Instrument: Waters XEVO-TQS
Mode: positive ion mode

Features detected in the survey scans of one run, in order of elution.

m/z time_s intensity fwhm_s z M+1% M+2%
162.033 777 7.3e5 60 - - -
360.874 777 5.9e5 28 - - -
119.137 777 4.7e5 25 - - -
278.933 781 8.6e5 60 - - -
278.869 781 7.6e5 47 - - -
507.912 784 1.2e6 76 - - -
421.944 784 8.0e5 16 - - -
161.713 784 7.9e5 60 - - -
507.848 787 1.3e6 25 - - -
161.969 787 9.6e5 41 - - -
145.067 787 7.0e5 32 - - -
161.777 787 6.4e5 19 - - -
520.394 787 4.0e5 19 - - -
161.905 790 1.1e6 25 - - -
508.232 790 9.2e5 32 - - -
671.969 790 5.3e5 22 - - -
508.040 793 1.3e6 92 - - -
563.986 793 9.0e5 60 - - -
140.073 793 7.9e5 44 - - -
139.945 796 1.4e6 54 - - -
179.126 796 5.9e5 57 - - -
797.423 799 1.0e6 32 - - -
507.400 799 7.5e5 28 - - -
797.231 799 7.1e5 57 - - -
797.359 799 7.1e5 41 - - -
139.689 799 6.8e5 25 - - -
149.740 799 6.7e5 19 - - -
331.683 803 2.1e6 22 - - -
178.934 806 1.2e6 16 - - -
279.125 806 7.8e5 35 - - -
305.564 809 1.5e6 19 - - -
178.998 809 8.4e5 92 - - -
149.996 809 6.7e5 44 - - -
564.306 809 6.5e5 35 - - -
783.277 809 5.2e5 19 - - -
124.131 812 1.1e6 19 - - -
756.203 812 8.1e5 22 - - -
507.336 812 5.6e5 25 - - -
525.131 815 1.1e6 35 - - -
564.114 815 1.0e6 51 - - -
181.175 815 1.0e6 54 - - -
279.061 815 8.5e5 19 - - -
358.953 815 4.6e5 28 - - -
333.731 818 2.0e6 25 - - -
394.802 818 1.2e6 38 - - -
520.202 818 1.1e6 32 - - -
304.988 822 1.3e6 79 - - -
798.319 822 6.3e5 38 - - -
360.618 825 2.8e6 22 - - -
507.656 825 1.3e6 32 - - -
507.784 825 9.5e5 28 - - -
358.890 825 8.0e5 35 - - -
643.229 828 9.6e5 25 - - -
360.874 828 9.3e5 35 - - -
673.057 828 7.6e5 35 - - -
797.551 828 7.5e5 63 - - -
672.865 831 1.2e6 28 - - -
756.395 831 9.6e5 28 - - -
507.848 834 7.9e5 25 - - -
564.178 834 5.5e5 35 - - -
421.944 834 5.0e5 25 - - -
303.708 837 1.8e6 41 - - -
162.225 837 9.7e5 57 - - -
797.423 837 9.3e5 13 - - -
672.993 837 7.1e5 25 - - -
605.848 837 6.1e5 22 - - -
422.392 841 1.1e6 22 - - -
507.720 841 8.9e5 51 - - -
721.127 841 6.2e5 22 - - -
783.341 841 6.1e5 38 - - -
427.641 841 4.1e5 19 - - -
782.253 844 6.6e5 28 - - -
395.058 847 8.1e5 22 - - -
161.905 847 7.5e5 16 - - -
123.939 853 9.5e5 35 - - -
564.434 853 9.4e5 28 - - -
161.777 853 8.9e5 51 - - -
162.033 853 7.7e5 35 - - -
150.317 856 1.6e6 22 - - -
361.514 856 7.6e5 57 - - -
180.855 856 7.1e5 25 - - -
695.204 860 8.8e5 22 - - -
507.656 860 6.9e5 19 - - -
278.613 860 6.5e5 22 - - -
507.784 863 7.6e5 22 - - -
161.713 863 6.6e5 19 - - -
823.089 866 6.6e5 35 - - -
178.870 869 1.0e6 41 - - -
140.137 869 5.0e5 19 - - -
371.308 875 6.1e5 28 - - -
333.731 879 1.5e6 19 - - -
507.592 879 1.3e6 22 - - -
360.874 879 1.2e6 19 - - -
334.115 879 1.0e6 25 - - -
304.924 882 1.2e6 32 - - -
305.500 885 1.4e6 44 - - -
667.040 885 1.4e6 19 - - -
361.066 885 1.2e6 41 - - -
360.938 885 1.1e6 25 - - -
278.805 885 7.6e5 19 - - -
